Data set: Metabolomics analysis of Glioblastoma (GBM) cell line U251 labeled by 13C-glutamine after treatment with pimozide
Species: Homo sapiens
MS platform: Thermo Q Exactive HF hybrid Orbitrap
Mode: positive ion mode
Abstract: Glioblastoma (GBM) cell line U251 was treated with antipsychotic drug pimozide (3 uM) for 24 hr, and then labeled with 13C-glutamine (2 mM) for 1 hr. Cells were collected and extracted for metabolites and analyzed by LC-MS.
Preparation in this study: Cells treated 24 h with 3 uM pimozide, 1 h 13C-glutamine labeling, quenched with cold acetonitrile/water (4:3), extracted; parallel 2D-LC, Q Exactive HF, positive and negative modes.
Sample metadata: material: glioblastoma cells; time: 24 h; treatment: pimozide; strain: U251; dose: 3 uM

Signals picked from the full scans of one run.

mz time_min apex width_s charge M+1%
188.068 5.81 1.8e6 2 1 7
166.086 5.81 3.2e8 3 1 10
149.059 5.81 1.7e6 3 - -
107.049 5.81 1.6e6 3 1 6
202.180 5.84 4.9e6 3 1 13
146.117 5.85 9.0e6 21 - -
351.184 5.89 1.4e6 4 - -
185.165 5.90 3.5e6 3 1 11
132.102 5.92 2.9e8 3 1 7
86.096 5.92 4.0e7 3 1 6
228.099 5.94 2.3e6 7 - -
188.070 6.00 2.3e7 3 - -
205.097 6.00 4.0e7 3 1 12
189.074 6.00 2.7e6 3 1 7
243.053 6.00 2.0e6 5 1 12
168.065 6.00 1.8e6 6 - -
176.139 6.01 2.3e6 5 - -
118.086 6.01 1.3e8 4 1 6
69.070 6.05 1.5e6 3 1 6
132.102 6.05 2.4e8 3 1 7
86.096 6.05 4.6e7 3 1 6
137.071 6.09 2.1e7 10 1 8
139.050 6.10 1.9e6 3 1 7
244.079 6.10 2.4e6 4 1 9
204.086 6.11 1.5e6 4 1 7
104.107 6.11 3.1e7 32 - -
167.092 6.12 1.1e7 4 1 8
105.110 6.12 1.7e6 31 1 5
134.027 6.14 7.8e6 3 - -
223.107 6.15 2.9e6 4 - -
150.058 6.17 9.0e7 3 1 5
133.032 6.17 2.1e7 3 1 5
104.053 6.17 4.0e6 3 1 4
284.098 6.18 1.2e7 4 1 11
152.055 6.18 5.2e6 3 - -
322.054 6.18 4.1e6 3 - -
306.080 6.18 3.4e6 3 - -
221.092 6.27 5.7e6 3 1 13
203.081 6.27 2.1e6 3 - -
320.188 6.27 3.1e8 3 1 20
356.165 6.27 1.5e6 2 1 23
160.598 6.28 1.6e8 3 2 20
161.596 6.28 5.0e7 3 2 20
309.591 6.29 2.2e6 5 2 21
307.082 6.29 1.6e6 5 2 28
170.092 6.31 1.5e6 2 1 9
130.086 6.33 4.8e6 3 - -
152.070 6.34 4.9e6 3 - -
162.112 6.34 1.3e8 2 1 8
170.081 6.34 7.1e7 3 1 9
167.048 6.34 1.9e6 3 - -
184.073 6.36 1.7e6 4 - -
118.086 6.36 1.4e8 2 1 6
72.081 6.36 3.3e7 2 1 5
157.097 6.39 3.0e6 3 1 8
282.119 6.41 8.0e6 2 1 13
116.070 6.42 3.5e8 4 1 6
70.065 6.42 1.5e7 4 - -
74.078 6.42 6.3e6 4 - -
231.133 6.42 4.2e6 3 1 13
236.150 6.42 3.8e6 3 1 4
121.087 6.43 1.8e8 4 - -
119.080 6.43 8.3e6 4 - -
120.084 6.43 5.7e6 4 - -
131.118 6.45 5.1e6 2 1 7
126.066 6.47 1.9e6 3 1 6
112.050 6.47 1.8e6 2 1 4
114.066 6.48 1.3e7 2 1 4
146.092 6.50 2.7e6 2 1 6
117.113 6.52 4.0e6 2 1 4
153.090 6.52 2.2e6 2 - -
60.064 6.52 1.5e6 6 - -
713.063 6.54 3.4e6 9 1 8
711.066 6.54 2.9e6 8 - -
717.058 6.54 1.5e6 9 - -
709.069 6.54 1.5e6 8 - -
164.091 6.55 1.6e6 1 1 6
150.112 6.56 2.2e6 1 1 6
180.105 6.56 1.8e6 1 1 6
309.137 6.57 3.0e7 1 1 16
188.074 6.57 7.4e6 1 1 8
170.063 6.57 1.4e6 1 1 9
336.690 6.58 3.1e6 2 - -
334.692 6.58 1.8e6 2 - -
112.895 6.59 8.3e7 2 - -
114.893 6.59 4.0e7 2 - -
186.828 6.59 5.1e6 2 - -
116.891 6.59 4.9e6 2 - -
188.825 6.59 4.5e6 2 - -
262.758 6.59 4.2e6 2 - -
260.760 6.59 3.3e6 2 - -
122.924 6.59 3.0e6 2 - -
264.755 6.59 2.0e6 2 - -
338.687 6.59 2.0e6 2 - -
265.111 6.59 3.9e7 2 1 14
122.071 6.59 1.0e7 2 1 6
144.048 6.59 3.1e6 2 1 6
136.075 6.59 3.1e6 4 - -
775.850 6.59 2.1e6 2 1 14
756.918 6.59 2.0e6 3 - -
752.923 6.59 1.9e6 3 - -
773.853 6.59 1.8e6 2 1 10
796.780 6.59 1.4e6 2 - -
182.081 6.59 2.0e7 4 - -
165.054 6.59 3.1e6 4 1 10
183.084 6.60 2.0e6 4 1 9
754.920 6.60 2.3e6 3 - -
733.993 6.60 2.6e6 3 - -
731.996 6.60 2.1e6 3 1 7
96.922 6.61 4.1e6 2 - -
735.991 6.61 2.2e6 3 - -
98.919 6.61 1.5e6 2 - -
60.056 6.61 4.8e6 1 1 2
713.064 6.62 4.1e6 2 - -
711.066 6.62 3.5e6 2 1 6
715.061 6.62 3.2e6 2 - -
717.059 6.62 1.8e6 2 - -
709.069 6.62 1.8e6 2 1 7
716.019 6.64 1.6e6 2 - -
720.016 6.64 1.5e6 2 - -
80.948 6.64 8.1e6 2 - -
82.945 6.64 2.8e6 2 - -
718.018 6.64 1.9e6 2 - -
176.055 6.65 3.5e6 1 1 7
198.097 6.65 2.6e6 1 1 6
155.010 6.65 2.5e6 3 1 3
194.048 6.65 2.5e6 1 1 6
162.112 6.66 5.9e6 2 1 8
203.052 6.66 2.1e6 1 - -
198.037 6.66 1.6e6 1 1 7
193.119 6.66 3.2e7 2 1 1
218.138 6.66 5.5e6 5 1 11
116.070 6.66 2.6e6 2 - -
320.188 6.67 1.6e6 11 1 19
122.027 6.67 4.0e6 2 1 3
112.050 6.68 6.5e6 3 - -
117.066 6.68 1.3e7 2 1 4
244.092 6.68 7.5e6 2 1 10
268.104 6.68 2.4e6 2 1 12
60.044 6.68 3.1e6 11 - -
266.074 6.69 2.9e6 3 - -
228.099 6.79 3.7e6 7 1 9
146.092 6.81 1.5e6 2 1 6
114.066 6.81 1.4e6 4 1 5
118.086 6.82 3.5e6 5 1 5
265.111 6.84 2.9e7 1 1 14
309.137 6.84 1.7e6 1 1 16
144.047 6.84 1.5e6 1 - -
122.924 6.84 2.2e7 1 1 1
272.914 6.84 1.2e7 1 1 5
136.940 6.84 1.1e7 1 1 2
204.927 6.84 7.8e6 1 1 4
258.899 6.84 7.4e6 1 1 4
106.950 6.84 7.3e6 1 - -
286.930 6.84 5.9e6 1 1 7
120.966 6.84 5.6e6 1 - -
354.917 6.84 4.9e6 1 1 6
218.943 6.84 4.1e6 1 1 4
190.912 6.84 4.1e6 1 - -
340.901 6.84 4.0e6 1 1 8
122.071 6.84 4.0e6 1 1 7
288.888 6.84 3.4e6 1 1 5
274.873 6.84 2.6e6 1 - -
368.932 6.84 2.5e6 1 1 8
408.889 6.84 2.3e6 1 1 6
370.891 6.84 1.8e6 1 - -
438.878 6.84 1.6e6 1 - -
356.875 6.84 1.5e6 1 - -
302.904 6.84 1.4e6 1 - -
188.953 6.84 9.9e6 1 1 3
202.969 6.84 7.1e6 1 1 6
422.905 6.84 3.9e6 1 1 8
174.938 6.84 3.6e6 1 - -
436.920 6.84 2.7e6 1 1 8
490.892 6.84 2.5e6 1 1 7
504.908 6.84 2.4e6 1 1 11
572.894 6.84 1.5e6 1 - -
518.924 6.84 1.5e6 1 - -
256.940 6.85 2.8e7 1 1 5
242.925 6.85 1.6e7 1 1 4
270.956 6.85 1.5e7 1 1 5
338.943 6.85 9.1e6 1 1 7
324.927 6.85 6.2e6 1 1 8
406.930 6.85 5.9e6 1 1 9
352.959 6.85 5.3e6 1 1 8
420.946 6.85 5.1e6 1 1 9
488.934 6.85 4.0e6 1 1 9
392.915 6.85 3.6e6 1 1 7
474.918 6.85 3.1e6 1 1 12
284.972 6.85 2.7e6 1 1 5
502.950 6.85 2.6e6 1 1 11
434.962 6.85 2.3e6 1 1 10
570.936 6.85 1.7e6 1 1 15
310.912 6.85 1.5e6 1 - -
556.920 6.85 2.0e6 1 1 14
60.056 6.85 2.7e6 1 - -
170.032 6.86 8.7e6 2 - -
192.014 6.86 1.8e6 3 - -
129.138 6.87 1.4e6 8 - -
132.076 6.87 1.2e8 3 1 4
154.058 6.87 1.9e7 3 1 4
146.165 6.87 1.1e7 8 - -
136.048 6.87 9.2e6 3 - -
176.040 6.88 7.8e6 3 1 5
203.223 6.88 5.7e6 9 1 11
126.022 6.90 4.0e6 3 1 2
90.055 6.90 2.7e6 3 - -
148.004 6.90 2.7e6 3 - -
169.985 6.91 5.4e6 3 - -
319.975 6.91 1.4e6 3 - -
134.019 6.91 6.6e6 3 1 4
284.009 6.91 2.1e6 3 - -
314.019 6.92 5.1e6 3 - -
328.035 6.92 1.8e6 3 - -
382.006 6.92 1.6e6 3 - -
164.029 6.92 2.3e7 3 1 4
120.065 6.92 7.4e6 3 - -
300.003 6.92 3.3e6 3 - -
246.032 6.92 3.0e6 3 1 8
232.016 6.92 1.9e6 3 - -
396.022 6.92 1.6e6 3 - -
348.078 6.94 2.0e7 4 1 12
104.107 6.94 1.7e7 3 1 6
296.065 6.94 8.6e6 4 1 9
416.066 6.94 2.6e6 4 1 15
280.091 6.94 1.1e8 4 1 9
258.109 6.94 5.3e7 3 1 9
362.094 6.94 1.4e7 4 1 11
498.069 6.94 1.4e6 3 1 10
64.016 6.94 2.1e6 5 - -
430.081 6.95 3.9e6 4 - -
64.016 6.95 2.1e6 1 - -
458.944 6.96 7.3e6 12 1 10
444.928 6.96 2.7e6 13 - -
568.978 6.96 2.7e6 11 - -
636.964 6.96 2.4e6 11 - -
418.988 6.97 7.2e6 12 - -
622.948 6.97 3.1e6 11 1 13
608.935 6.97 2.5e6 11 1 17
690.934 6.97 1.8e6 10 1 10
240.967 6.97 7.5e7 13 1 5
254.982 6.97 4.9e7 13 1 6
322.969 6.97 1.7e7 13 - -
404.972 6.97 1.4e7 12 1 9
336.985 6.97 1.3e7 12 - -
390.957 6.97 1.3e7 13 - -
472.960 6.97 9.8e6 12 1 11
486.975 6.97 7.6e6 11 1 12
376.941 6.97 6.2e6 13 - -
540.948 6.97 5.0e6 11 - -
554.962 6.97 4.6e6 11 - -
526.932 6.97 3.2e6 11 - -
594.919 6.97 1.4e6 11 - -
90.976 6.97 6.3e7 16 - -
226.951 6.97 3.6e7 13 - -
158.964 6.97 1.3e7 14 - -
104.070 6.97 2.0e6 3 - -
105.995 6.97 1.7e6 15 - -
294.938 6.97 1.7e6 13 - -
173.983 6.97 1.4e6 13 - -
308.954 6.98 9.5e6 13 - -
129.066 6.98 4.3e6 3 - -
191.040 7.00 1.9e6 3 - -
169.058 7.00 1.5e6 3 - -
152.093 7.01 2.8e7 3 - -
156.064 7.01 3.6e6 3 - -
64.016 7.01 2.3e6 10 - -
88.058 7.01 1.8e6 3 - -
196.057 7.01 5.4e7 3 - -
278.059 7.01 1.1e7 3 - -
264.044 7.01 7.7e6 3 - -
414.034 7.01 4.6e6 3 - -
496.037 7.01 3.4e6 3 1 10
157.048 7.01 2.6e6 3 - -
564.024 7.01 2.3e6 3 - -
174.075 7.01 4.4e7 3 - -
346.046 7.01 1.1e7 3 1 4
332.031 7.01 7.0e6 3 1 4
428.049 7.01 4.6e6 3 - -
482.021 7.01 2.2e6 3 - -
510.053 7.01 2.2e6 3 1 7
578.040 7.01 2.0e6 3 - -
369.124 7.01 1.8e6 2 - -
442.065 7.01 1.6e6 3 - -
437.111 7.01 1.5e6 2 - -
135.066 7.01 1.5e7 3 - -
360.062 7.01 4.1e6 3 1 4
212.031 7.02 2.0e6 3 - -
195.053 7.02 1.7e6 3 - -
187.998 7.02 1.5e6 13 - -
104.992 7.03 7.3e7 15 - -
172.979 7.03 4.0e7 14 - -
186.995 7.03 3.2e7 14 - -
268.998 7.03 1.0e7 12 - -
351.000 7.04 3.5e6 12 - -
500.991 7.05 3.3e6 11 - -
704.950 7.05 1.5e6 10 - -
433.003 7.06 1.5e6 11 - -
269.993 7.12 4.4e6 3 - -
255.976 7.12 2.1e6 3 - -
284.009 7.12 1.9e6 3 - -
120.003 7.13 1.2e7 3 1 3
352.054 7.14 6.3e6 3 1 13
313.107 7.14 5.4e6 3 1 7
379.052 7.14 4.1e6 3 - -
442.023 7.14 1.8e6 3 1 16
330.072 7.14 9.2e6 3 1 12
374.036 7.14 6.2e6 3 1 14
357.071 7.14 3.9e6 3 1 7
76.039 7.14 3.1e6 3 1 2
308.090 7.14 8.5e6 3 1 13
335.089 7.14 5.8e6 3 1 7
456.039 7.14 1.9e6 3 1 17
90.055 7.15 1.9e6 4 1 2
203.052 7.18 6.7e6 3 1 7
271.039 7.18 2.8e6 3 1 8
285.055 7.18 2.5e6 3 1 10
225.034 7.18 3.6e6 3 - -
300.003 7.24 1.4e6 3 - -
150.013 7.24 1.1e7 3 1 4
106.050 7.25 6.7e6 3 1 4
152.074 7.26 2.4e6 3 - -
170.042 7.26 1.7e6 3 1 4
153.077 7.26 6.7e7 3 - -
197.041 7.26 3.1e7 3 - -
148.060 7.26 2.6e7 3 1 7
192.024 7.26 1.3e7 3 1 7
130.050 7.26 4.9e6 3 1 8
175.059 7.26 4.4e6 3 - -
301.025 7.26 3.6e6 4 1 2
371.092 7.26 3.0e6 2 - -
393.074 7.26 2.5e6 2 - -
195.034 7.26 2.3e6 3 - -
366.075 7.26 2.3e6 2 1 10
106.068 7.26 2.2e6 3 - -
349.110 7.26 1.5e6 2 - -
296.008 7.26 1.4e6 4 - -
219.023 7.26 1.3e7 3 - -
135.066 7.26 1.2e7 3 - -
214.006 7.26 5.2e6 3 1 7
151.070 7.26 5.2e6 3 - -
88.058 7.26 4.9e6 3 - -
287.010 7.26 3.2e6 4 - -
388.057 7.26 2.0e6 2 1 9
213.015 7.26 2.0e6 3 - -
154.058 7.26 1.9e6 3 1 3
369.012 7.27 1.4e6 4 - -
664.114 7.34 1.5e6 3 - -
238.045 7.35 1.5e6 3 - -
216.063 7.35 1.9e6 3 1 6
123.055 7.36 1.5e6 17 - -
344.058 7.39 2.9e6 3 1 13
366.039 7.39 1.4e6 3 1 13
322.076 7.39 3.8e6 3 1 13
206.055 7.42 1.3e7 4 1 6
228.037 7.42 2.0e6 3 1 6
184.073 7.42 4.6e7 4 1 6
222.029 7.42 1.8e6 4 - -
178.008 7.43 2.0e6 3 1 6
138.058 7.43 3.5e6 3 - -
182.022 7.43 1.4e6 3 - -
134.045 7.43 4.4e6 3 1 6
203.150 7.50 2.7e6 5 1 8
132.076 7.51 5.7e6 18 1 5
216.014 7.52 8.1e6 3 1 4
234.025 7.52 6.9e6 3 1 4
237.996 7.52 4.1e6 3 1 4
212.043 7.53 4.6e7 3 1 4
242.641 7.62 1.5e6 5 2 26
608.088 7.66 3.8e6 3 - -
630.068 7.66 1.7e6 3 1 21
277.139 7.71 2.7e6 3 - -
142.948 7.74 6.9e6 6 - -
98.984 7.75 1.7e6 3 - -
240.925 7.75 1.6e6 3 - -
184.073 7.79 3.9e6 2 1 5
399.143 7.81 2.4e6 3 1 19
122.081 7.84 7.7e6 4 1 4
223.074 7.87 1.7e6 3 - -
189.159 7.87 3.4e6 6 - -
144.063 7.91 1.4e6 6 - -
309.591 8.00 2.3e6 3 2 22
307.083 8.01 1.7e6 4 2 28
259.021 8.01 2.3e6 5 - -
341.002 8.42 1.7e6 5 1 8
169.094 8.54 3.6e6 3 1 6
147.112 8.54 4.6e7 3 1 7
130.086 8.54 1.7e7 3 1 7
156.076 8.64 5.3e7 4 1 7
110.071 8.64 7.3e6 4 1 5
178.058 8.64 4.5e6 4 1 7
175.119 8.68 8.9e7 4 1 6
197.101 8.68 1.6e6 4 1 7
161.128 8.95 1.4e6 4 1 8
224.128 9.14 6.8e6 1 1 12
123.080 9.14 7.2e6 1 1 7
158.154 9.14 1.6e6 1 1 10
268.104 9.15 4.1e6 1 1 11
508.003 9.16 1.4e6 76 - -
291.069 9.17 2.7e6 2 1 12
